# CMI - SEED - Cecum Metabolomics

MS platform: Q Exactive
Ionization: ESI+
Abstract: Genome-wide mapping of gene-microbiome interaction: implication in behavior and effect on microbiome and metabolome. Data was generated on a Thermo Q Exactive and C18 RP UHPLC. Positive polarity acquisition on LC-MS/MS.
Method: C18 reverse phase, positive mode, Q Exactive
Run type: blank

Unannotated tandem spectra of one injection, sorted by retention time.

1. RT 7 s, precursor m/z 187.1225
187.1228: 999; 88.0217: 235; 83.0856: 31; 82.0153: 21

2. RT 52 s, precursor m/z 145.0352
122.0191: 999; 121.9661: 116; 97.0076: 87; 84.9597: 215; 78.9971: 31

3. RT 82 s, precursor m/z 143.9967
122.0191: 456; 121.9661: 71; 120.0234: 340; 102.9701: 177; 97.0075: 115; 84.9597: 999

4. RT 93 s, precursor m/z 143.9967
122.0191: 412; 121.9663: 57; 120.9808: 45; 120.0234: 412; 102.9700: 155; 97.0075: 125; 84.9597: 999

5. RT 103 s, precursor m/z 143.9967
122.0190: 449; 121.9660: 67; 120.9805: 46; 120.0233: 362; 102.9701: 176; 97.0075: 125; 84.9597: 999; 78.9972: 41

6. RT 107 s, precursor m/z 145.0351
122.0191: 999; 121.9660: 117; 97.0076: 62; 84.9597: 212

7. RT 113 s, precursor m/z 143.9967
122.0191: 543; 121.9662: 95; 120.9808: 46; 120.0235: 451; 102.9701: 159; 102.0132: 58; 97.0076: 158; 84.9598: 999

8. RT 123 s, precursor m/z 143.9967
122.0191: 550; 121.9658: 131; 120.0235: 563; 102.9701: 142; 102.0133: 61; 97.0075: 204; 84.9597: 999; 78.9974: 50

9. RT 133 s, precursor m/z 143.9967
122.0191: 669; 121.9661: 144; 120.0234: 648; 102.9702: 140; 102.0128: 71; 97.0076: 261; 84.9597: 999; 78.9971: 69

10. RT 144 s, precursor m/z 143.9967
122.0192: 696; 121.9661: 182; 120.0235: 695; 102.9703: 166; 102.0130: 74; 97.0075: 180; 84.9597: 999; 78.9971: 53

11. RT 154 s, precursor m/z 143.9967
122.0191: 825; 121.9659: 207; 120.0234: 833; 102.9701: 141; 102.0130: 85; 97.0076: 285; 84.9597: 999; 78.9971: 86; 60.9581: 56

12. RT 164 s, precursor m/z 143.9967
122.0192: 824; 121.9661: 260; 120.0235: 682; 102.9702: 144; 102.0130: 103; 97.0075: 297; 84.9597: 999; 78.9973: 69

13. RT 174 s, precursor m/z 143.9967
122.0192: 905; 121.9662: 232; 120.9807: 38; 120.0235: 805; 102.9704: 120; 102.0131: 38; 97.0076: 259; 84.9597: 999; 78.9972: 65

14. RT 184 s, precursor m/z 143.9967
122.0191: 999; 121.9660: 344; 120.0235: 878; 104.0083: 39; 102.9701: 175; 102.0129: 100; 97.0076: 332; 84.9597: 929; 78.9972: 85; 60.9580: 42

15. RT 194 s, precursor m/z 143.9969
122.0192: 919; 121.9661: 363; 120.0235: 765; 103.9557: 30; 102.9701: 149; 102.0129: 92; 97.0076: 272; 84.9598: 999; 78.9971: 84; 62.9295: 33

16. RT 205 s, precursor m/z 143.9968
122.0192: 999; 121.9661: 359; 120.0235: 697; 102.9702: 137; 102.0126: 59; 97.0076: 271; 88.0234: 37; 84.9597: 823; 79.0181: 74; 62.9294: 36

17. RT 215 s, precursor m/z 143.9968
122.0191: 999; 121.9661: 388; 120.0235: 717; 102.9704: 122; 102.0129: 95; 97.0075: 243; 88.0232: 77; 84.9597: 771; 79.0180: 113; 60.9581: 72

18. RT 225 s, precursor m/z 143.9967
122.0192: 999; 121.9661: 359; 120.0235: 690; 102.9704: 124; 97.0075: 269; 88.0232: 99; 84.9598: 784; 79.0181: 121; 62.9294: 90; 60.9582: 43

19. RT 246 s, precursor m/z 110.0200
96.0089: 88; 87.0041: 999; 69.0452: 82; 67.0546: 69

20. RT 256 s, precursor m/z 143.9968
122.0192: 999; 121.9660: 575; 120.0234: 528; 102.9702: 133; 97.0076: 192; 88.0233: 86; 84.9597: 660; 79.0180: 258; 70.0131: 89; 62.9296: 104

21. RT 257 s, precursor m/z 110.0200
96.0094: 94; 87.0040: 999; 81.9662: 50; 77.9987: 43; 74.9689: 37; 69.0450: 40; 67.0545: 49

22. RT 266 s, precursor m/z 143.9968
122.0192: 999; 121.9662: 597; 120.0236: 409; 102.9706: 78; 97.0076: 168; 88.0235: 120; 84.9598: 679; 79.0180: 276; 62.9296: 119; 60.9582: 93

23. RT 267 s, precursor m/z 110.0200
96.0093: 37; 87.0041: 999; 77.9991: 75; 72.9376: 39; 69.0449: 37; 67.0547: 52

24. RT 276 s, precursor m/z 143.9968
122.0192: 999; 121.9660: 832; 120.0235: 457; 103.9557: 101; 102.9701: 117; 97.0077: 224; 88.0232: 85; 84.9597: 558; 79.0181: 284; 62.9295: 145

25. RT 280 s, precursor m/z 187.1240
187.1227: 999; 180.1460: 41; 95.8649: 36; 88.0216: 198; 83.0853: 39; 66.0868: 27; 56.9597: 27

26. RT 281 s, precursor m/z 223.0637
223.0634: 999; 179.1850: 487; 126.8379: 470; 120.9543: 499; 113.8470: 534; 90.9586: 500; 61.8968: 375; 53.0844: 346

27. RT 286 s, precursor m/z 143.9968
122.0191: 783; 121.9660: 999; 120.0235: 346; 103.9556: 156; 102.9702: 81; 97.0077: 171; 88.0233: 88; 84.9598: 533; 79.0179: 193; 62.9295: 195

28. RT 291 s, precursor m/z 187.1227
187.1228: 999; 117.1552: 35; 95.9010: 35; 88.0216: 252; 83.0858: 53

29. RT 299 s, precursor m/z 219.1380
219.1350: 999; 205.1223: 259; 163.0755: 205; 101.9801: 62; 57.0702: 70

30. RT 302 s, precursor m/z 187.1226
187.1226: 999; 160.7364: 42; 103.6275: 32; 88.0215: 261; 83.6800: 36; 68.6976: 37; 55.7792: 34; 55.4130: 33; 53.7177: 32; 50.5464: 29

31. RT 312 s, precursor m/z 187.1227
187.1231: 999; 122.9651: 30; 88.0216: 274; 83.0860: 48

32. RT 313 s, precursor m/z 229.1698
229.1700: 999; 170.0722: 61; 108.9375: 55; 67.0090: 52

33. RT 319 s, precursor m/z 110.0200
96.0091: 87; 87.0040: 999; 77.9989: 107; 72.9374: 44; 69.0449: 35

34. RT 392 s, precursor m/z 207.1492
207.1493: 336; 149.0595: 38; 148.1117: 130; 143.9966: 244; 125.9862: 117; 115.9641: 297; 106.0654: 30; 102.9702: 126; 84.9597: 999

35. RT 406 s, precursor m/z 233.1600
190.1593: 328; 174.1280: 999; 148.1122: 522; 74.9928: 191

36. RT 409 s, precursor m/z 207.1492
207.1490: 405; 184.0016: 43; 149.0595: 71; 148.1116: 73; 143.9965: 319; 133.9742: 51; 125.9864: 175; 115.9642: 308; 102.9702: 204; 84.9598: 999

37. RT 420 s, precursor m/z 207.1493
207.1497: 716; 165.1134: 37; 149.0596: 47; 148.1120: 154; 143.9964: 384; 133.9747: 155; 125.9862: 218; 115.9640: 603; 102.9702: 230; 84.9597: 999

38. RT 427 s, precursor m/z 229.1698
229.1698: 999; 75.8756: 23

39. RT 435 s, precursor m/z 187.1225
187.1226: 999; 146.0962: 14; 122.9645: 30; 88.0214: 102

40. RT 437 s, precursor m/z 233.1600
174.1274: 999; 148.1121: 949; 57.0617: 191

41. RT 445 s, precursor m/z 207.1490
207.1491: 990; 165.9910: 65; 165.1139: 56; 149.0599: 94; 148.1121: 218; 143.9969: 109; 133.9744: 240; 115.9640: 999; 102.9700: 66; 84.9598: 684

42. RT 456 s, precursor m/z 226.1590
226.1586: 999; 158.9084: 53; 111.1165: 61; 103.9144: 53; 90.9766: 413

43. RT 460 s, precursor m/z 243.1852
243.1852: 999; 137.0937: 71; 68.9671: 61

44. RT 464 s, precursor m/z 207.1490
207.1494: 927; 184.0012: 137; 165.1130: 51; 149.0590: 54; 148.1122: 288; 143.9963: 53; 133.9746: 314; 125.9862: 60; 115.9640: 999; 84.9597: 402

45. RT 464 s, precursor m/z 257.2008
257.2011: 999; 173.9887: 63; 140.0683: 78; 113.8699: 62; 87.9773: 51

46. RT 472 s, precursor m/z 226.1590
226.1588: 999; 90.9766: 432; 69.0701: 45

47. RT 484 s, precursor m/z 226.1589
226.1590: 999; 197.7781: 40; 108.9545: 37; 90.9764: 403; 69.0702: 46; 61.9422: 29

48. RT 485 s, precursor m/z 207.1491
207.1488: 765; 184.0014: 125; 165.9907: 47; 150.1279: 44; 148.1121: 183; 133.9743: 249; 115.9639: 999; 108.0807: 38; 84.9598: 203; 80.9478: 40

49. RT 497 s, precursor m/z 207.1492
207.1489: 710; 184.0014: 37; 165.1136: 34; 162.1276: 33; 148.1122: 181; 133.9747: 269; 115.9640: 999; 84.9597: 71

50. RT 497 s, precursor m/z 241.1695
241.1696: 999; 83.0859: 25; 60.0872: 20

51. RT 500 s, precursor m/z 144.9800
144.9821: 36; 121.9660: 999; 103.9554: 117; 62.9294: 200

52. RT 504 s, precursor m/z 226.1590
226.1589: 999; 193.8307: 53; 184.8880: 72; 107.0488: 35; 90.9767: 488; 69.0702: 40; 59.8961: 35

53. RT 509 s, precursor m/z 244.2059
244.2082: 999; 212.9468: 82; 144.9463: 66

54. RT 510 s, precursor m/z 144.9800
144.9824: 41; 121.9660: 999; 103.9555: 128; 62.9294: 182

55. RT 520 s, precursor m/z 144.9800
144.9822: 37; 121.9660: 999; 103.9554: 130; 62.9294: 208

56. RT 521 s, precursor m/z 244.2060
244.2079: 999; 212.2287: 80; 83.9872: 85

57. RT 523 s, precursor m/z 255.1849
255.1853: 999; 234.1955: 30

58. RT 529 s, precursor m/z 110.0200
96.0092: 81; 93.0448: 44; 87.0040: 999; 83.0604: 34; 77.9988: 125; 72.9372: 45; 70.0653: 45; 69.0449: 101; 68.0497: 39

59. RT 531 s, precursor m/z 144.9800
144.9820: 33; 121.9660: 999; 103.9555: 157; 62.9294: 215

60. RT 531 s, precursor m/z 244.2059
244.2080: 999; 201.1373: 70; 51.9336: 60
